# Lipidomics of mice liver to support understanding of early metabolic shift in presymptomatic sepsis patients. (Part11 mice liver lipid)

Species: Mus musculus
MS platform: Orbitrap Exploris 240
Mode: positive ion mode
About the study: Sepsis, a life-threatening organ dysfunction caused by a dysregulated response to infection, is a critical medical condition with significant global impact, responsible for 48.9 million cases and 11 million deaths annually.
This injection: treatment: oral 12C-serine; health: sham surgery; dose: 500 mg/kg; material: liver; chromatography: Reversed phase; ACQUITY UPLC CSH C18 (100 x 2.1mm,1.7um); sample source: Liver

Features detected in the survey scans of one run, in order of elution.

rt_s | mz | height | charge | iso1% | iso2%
801 | 908.238 | 4.1e5 | - | - | -
801 | 809.708 | 4.1e5 | - | - | -
801 | 1241.918 | 3.4e5 | 2 | 76 | -
801 | 962.316 | 3.3e5 | - | - | -
801 | 587.549 | 2.7e5 | - | - | -
802 | 817.603 | 6.5e5 | - | - | -
802 | 824.278 | 5.6e5 | 3 | 98 | -
802 | 985.731 | 4.5e5 | - | - | -
802 | 985.531 | 4.3e5 | - | - | -
802 | 778.910 | 4.3e5 | - | - | -
802 | 814.598 | 3.9e5 | - | - | -
802 | 1213.147 | 3.6e5 | - | - | -
802 | 973.722 | 3.4e5 | - | - | -
802 | 1227.909 | 3.4e5 | - | - | -
802 | 811.264 | 3.4e5 | - | - | -
802 | 962.515 | 3.3e5 | - | - | -
802 | 804.712 | 3.3e5 | - | - | -
802 | 833.952 | 3.0e5 | - | - | -
802 | 798.143 | 3.0e5 | - | - | -
802 | 1227.658 | 2.4e5 | - | - | -
803 | 802.632 | 1.4e6 | 1 | 50 | -
803 | 1100.267 | 1.2e6 | 1 | 99 | 102
803 | 772.586 | 1.1e6 | - | - | -
803 | 748.621 | 6.3e5 | - | - | -
803 | 997.341 | 4.8e5 | - | - | -
803 | 791.586 | 4.3e5 | - | - | -
803 | 1008.748 | 4.1e5 | 1 | 68 | -
803 | 848.511 | 4.0e5 | - | - | -
803 | 1195.221 | 4.0e5 | - | - | -
803 | 904.671 | 3.6e5 | - | - | -
803 | 1009.157 | 3.5e5 | - | - | -
803 | 1086.250 | 3.5e5 | - | - | -
803 | 875.645 | 3.0e5 | - | - | -
803 | 839.367 | 2.7e5 | - | - | -
803 | 733.981 | 2.4e5 | - | - | -
803 | 1253.282 | 2.3e5 | - | - | -
803 | 1135.254 | 1.1e6 | - | - | -
803 | 1134.254 | 9.9e5 | - | - | -
803 | 780.591 | 7.1e5 | 1 | 63 | -
803 | 1072.234 | 6.0e5 | 1 | 83 | 102
803 | 1190.315 | 5.7e5 | 1 | 101 | -
803 | 1087.251 | 4.5e5 | 1 | 87 | -
803 | 1020.758 | 4.4e5 | - | - | -
803 | 835.616 | 4.3e5 | - | - | -
803 | 1138.251 | 4.2e5 | 1 | 44 | -
803 | 996.940 | 3.8e5 | - | - | -
803 | 853.301 | 3.7e5 | 3 | 118 | -
803 | 725.831 | 3.5e5 | - | - | -
803 | 653.511 | 3.4e5 | - | - | -
803 | 1242.167 | 3.1e5 | - | - | -
803 | 1049.156 | 3.0e5 | 1 | 101 | -
803 | 1256.429 | 2.7e5 | - | - | -
803 | 843.965 | 2.4e5 | - | - | -
803 | 1164.285 | 2.4e5 | - | - | -
803 | 1256.178 | 2.2e5 | - | - | -
803 | 1169.617 | 1.9e5 | - | - | -
804 | 683.501 | 1.6e6 | 1 | 46 | 17
804 | 804.592 | 8.6e5 | - | - | -
804 | 690.603 | 7.3e5 | 1 | 47 | -
804 | 704.619 | 5.5e5 | 1 | 51 | -
804 | 863.140 | 4.2e5 | - | - | -
804 | 800.671 | 4.1e5 | - | - | -
804 | 1031.966 | 3.7e5 | - | - | -
804 | 997.140 | 3.7e5 | - | - | -
804 | 1051.154 | 3.6e5 | - | - | -
804 | 1020.558 | 2.9e5 | - | - | -
804 | 725.689 | 2.7e5 | - | - | -
804 | 915.881 | 2.5e5 | - | - | -
804 | 1270.936 | 2.1e5 | - | - | -
805 | 744.206 | 7.8e5 | 1 | 70 | 61
805 | 833.614 | 3.6e5 | - | - | -
805 | 1043.574 | 3.2e5 | - | - | -
805 | 1031.765 | 3.2e5 | - | - | -
805 | 862.974 | 3.0e5 | 3 | 84 | -
805 | 843.796 | 3.0e5 | - | - | -
805 | 1020.357 | 2.9e5 | - | - | -
805 | 1285.950 | 2.7e5 | - | - | -
805 | 750.707 | 2.6e5 | - | - | -
805 | 1020.157 | 2.5e5 | - | - | -
805 | 950.906 | 1.9e5 | - | - | -
805 | 717.682 | 1.8e5 | - | - | -
805 | 1270.687 | 1.5e5 | - | - | -
805 | 924.270 | 6.9e5 | - | - | -
805 | 1196.220 | 4.4e5 | 1 | 71 | 46
805 | 1032.166 | 4.3e5 | - | - | -
805 | 1055.383 | 3.5e5 | - | - | -
805 | 882.657 | 3.0e5 | - | - | -
805 | 1043.976 | 2.8e5 | - | - | -
805 | 1066.792 | 2.8e5 | - | - | -
805 | 734.123 | 2.5e5 | - | - | -
805 | 646.490 | 1.8e5 | - | - | -
805 | 974.526 | 1.6e5 | - | - | -
806 | 1043.774 | 3.6e5 | - | - | -
806 | 866.665 | 3.6e5 | 1 | 62 | -
806 | 1055.183 | 3.3e5 | - | - | -
806 | 882.491 | 3.1e5 | - | - | -
806 | 1055.583 | 3.0e5 | - | - | -
806 | 1329.230 | 2.9e5 | - | - | -
806 | 758.855 | 2.7e5 | - | - | -
806 | 1032.567 | 2.4e5 | - | - | -
